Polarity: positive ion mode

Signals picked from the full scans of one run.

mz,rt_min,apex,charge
158.963,0.60,9.7e1,-
110.001,0.70,7.7e2,-
114.989,0.70,1.5e2,-
100.025,0.70,6.0e1,-
526.900,0.70,5.7e1,-
182.963,0.71,3.9e2,-
200.973,0.71,3.4e2,-
140.963,0.71,3.2e2,-
112.006,0.71,3.0e2,-
111.010,0.71,3.0e2,-
640.885,0.71,3.0e2,-
671.837,0.71,2.4e2,-
669.836,0.71,2.2e2,-
639.886,0.71,2.1e2,-
641.878,0.71,2.1e2,-
670.841,0.71,1.9e2,-
224.992,0.71,1.9e2,-
382.930,0.71,1.8e2,-
642.873,0.71,1.6e2,-
672.828,0.71,1.5e2,-
231.928,0.71,1.4e2,1
184.963,0.71,1.4e2,1
384.931,0.71,1.4e2,-
128.021,0.71,1.3e2,-
414.886,0.71,1.2e2,-
383.932,0.71,1.2e2,-
643.868,0.71,1.2e2,-
415.877,0.71,1.1e2,-
214.918,0.71,1.1e2,-
644.854,0.71,9.5e1,-
441.881,0.71,8.1e1,-
410.924,0.71,7.6e1,-
701.795,0.71,7.2e1,-
555.860,0.71,6.2e1,-
525.898,0.71,5.4e1,-
557.858,0.71,5.4e1,-
223.989,0.72,4.4e2,-
213.916,0.72,3.3e2,-
254.944,0.72,2.7e2,-
268.947,0.72,1.4e2,-
183.965,0.72,1.4e2,-
202.973,0.72,1.3e2,-
151.038,0.72,1.2e2,-
299.901,0.72,1.2e2,-
444.834,0.72,1.1e2,-
201.974,0.72,1.1e2,-
702.792,0.72,8.6e1,1
445.829,0.72,6.1e1,-
475.780,0.72,5.2e1,-
255.944,0.73,1.0e2,-
215.918,0.73,7.7e1,-
300.900,0.73,6.3e1,-
112.968,0.74,1.4e2,-
526.758,0.78,4.2e2,-
274.875,0.78,3.2e2,-
444.795,0.78,1.3e2,-
778.642,0.78,1.3e2,-
190.916,0.78,1.2e2,-
124.924,0.79,2.5e2,-
464.732,0.79,2.3e2,-
528.758,0.79,2.0e2,-
800.573,0.79,1.9e2,-
884.545,0.79,1.8e2,-
868.564,0.79,1.7e2,-
784.599,0.79,1.5e2,-
358.838,0.79,1.0e2,-
276.875,0.79,9.9e1,-
1129.435,0.79,5.7e1,-
1051.469,0.79,5.6e1,-
290.846,0.79,3.5e3,-
206.882,0.79,2.0e3,-
542.729,0.79,1.2e3,1
292.847,0.79,1.2e3,-
122.923,0.79,1.1e3,-
458.769,0.79,1.0e3,-
208.886,0.79,7.0e2,-
460.768,0.79,4.9e2,-
710.657,0.79,2.0e2,-
374.811,0.79,1.9e2,-
291.854,0.79,1.9e2,-
616.677,0.79,1.7e2,-
294.847,0.79,1.7e2,-
546.728,0.79,1.6e2,-
878.572,0.79,1.6e2,-
382.765,0.79,1.5e2,-
610.717,0.79,1.5e2,-
712.656,0.79,1.4e2,-
550.687,0.79,1.0e2,-
207.894,0.79,1.0e2,-
1032.516,0.79,9.3e1,-
950.545,0.79,7.3e1,-
1118.473,0.79,7.2e1,-
960.507,0.79,7.1e1,-
1382.320,0.79,6.0e1,-
112.897,0.82,3.4e2,-
175.121,0.82,1.6e2,-
212.848,0.83,2.8e2,-
476.734,0.83,8.1e1,-
105.112,0.83,8.1e1,-
310.824,0.84,9.1e1,-
446.758,0.84,6.9e1,-
186.019,0.85,1.9e2,-
258.111,0.85,9.7e1,-
148.058,0.85,5.8e2,1
130.048,0.85,4.6e2,-
102.055,0.86,1.3e2,-
104.071,0.86,1.3e2,-
215.021,0.86,9.1e1,-
147.077,0.87,2.8e2,-
219.028,0.88,1.7e2,-
249.039,0.89,6.4e1,-
455.117,0.90,3.4e2,-
293.064,0.91,6.5e2,-
116.069,0.92,4.2e2,-
247.045,0.92,1.4e2,-
517.004,0.92,1.4e2,-
1578.483,0.93,6.6e1,-
543.131,0.94,1.2e3,1
348.071,0.94,6.6e2,1
325.113,0.94,5.9e2,-
276.121,0.94,4.5e2,-
335.064,0.94,4.1e2,-
343.125,0.94,3.9e2,-
127.039,0.94,2.8e2,-
490.178,0.94,2.1e2,-
685.241,0.94,1.8e2,-
361.135,0.94,1.5e2,-
489.191,0.94,1.4e2,-
523.189,0.94,1.4e2,-
123.056,0.94,1.3e2,-
163.061,0.94,1.3e2,-
1189.428,0.94,7.2e1,-
109.029,0.94,5.9e1,-
145.051,0.95,1.9e2,-
289.092,0.95,1.1e2,-
484.117,0.95,1.0e2,-
885.246,0.95,8.1e1,1
1750.543,0.95,7.8e1,-
783.216,0.95,7.0e1,-
900.211,0.95,6.0e1,-
883.758,0.95,5.8e1,-
271.082,0.95,5.2e1,-
381.066,0.96,3.3e3,-
382.078,0.96,1.1e3,-
383.079,0.96,8.4e2,1
365.104,0.96,5.5e2,1
723.198,0.96,4.7e2,-
263.017,0.96,4.1e2,-
1065.317,0.96,2.1e2,-
738.153,0.96,2.0e2,1
712.198,0.96,1.0e2,2
541.136,0.96,9.5e1,2
476.167,0.96,9.1e1,-
514.127,0.96,8.7e1,-
725.203,0.96,8.3e1,-
696.217,0.96,7.7e1,-
1067.318,0.96,5.6e1,-
503.208,0.96,1.2e2,-
396.037,0.96,9.4e1,1
576.100,0.96,9.3e1,1
558.086,0.96,8.1e1,-
776.122,0.96,6.0e1,1
414.047,0.96,5.4e1,-
161.095,0.97,7.6e1,-
797.129,0.97,6.4e1,-
275.995,0.98,5.5e1,-
517.006,0.99,1.0e2,-
460.202,0.99,9.7e1,-
859.119,0.99,7.6e1,-
118.087,1.00,1.1e2,-
837.132,1.00,5.4e1,-
859.128,1.01,7.9e1,-
277.032,1.01,8.4e1,-
275.992,1.04,6.7e1,-
247.045,1.04,6.4e1,-
277.974,1.13,1.0e2,-
276.123,1.19,8.0e1,-
242.992,1.25,5.7e1,-
277.106,1.26,5.5e1,-
118.087,1.30,1.4e2,-
484.116,1.31,1.3e2,-
277.032,1.31,1.1e2,-
217.131,1.31,7.6e1,-
136.065,1.31,5.6e1,-
348.069,1.32,8.3e2,-
161.092,1.32,6.9e1,-
161.097,1.33,8.4e1,-
150.058,1.44,1.1e2,-
133.033,1.44,7.3e1,1
169.015,1.51,2.3e2,1
242.991,1.51,1.8e2,-
227.018,1.51,1.7e2,-
449.975,1.51,9.8e1,-
113.025,1.51,7.1e1,-
405.984,1.51,6.9e1,-
143.036,1.51,6.7e1,-
125.024,1.51,6.5e1,-
141.019,1.51,5.6e1,-
222.064,1.51,5.6e1,-
450.987,1.51,7.6e1,1
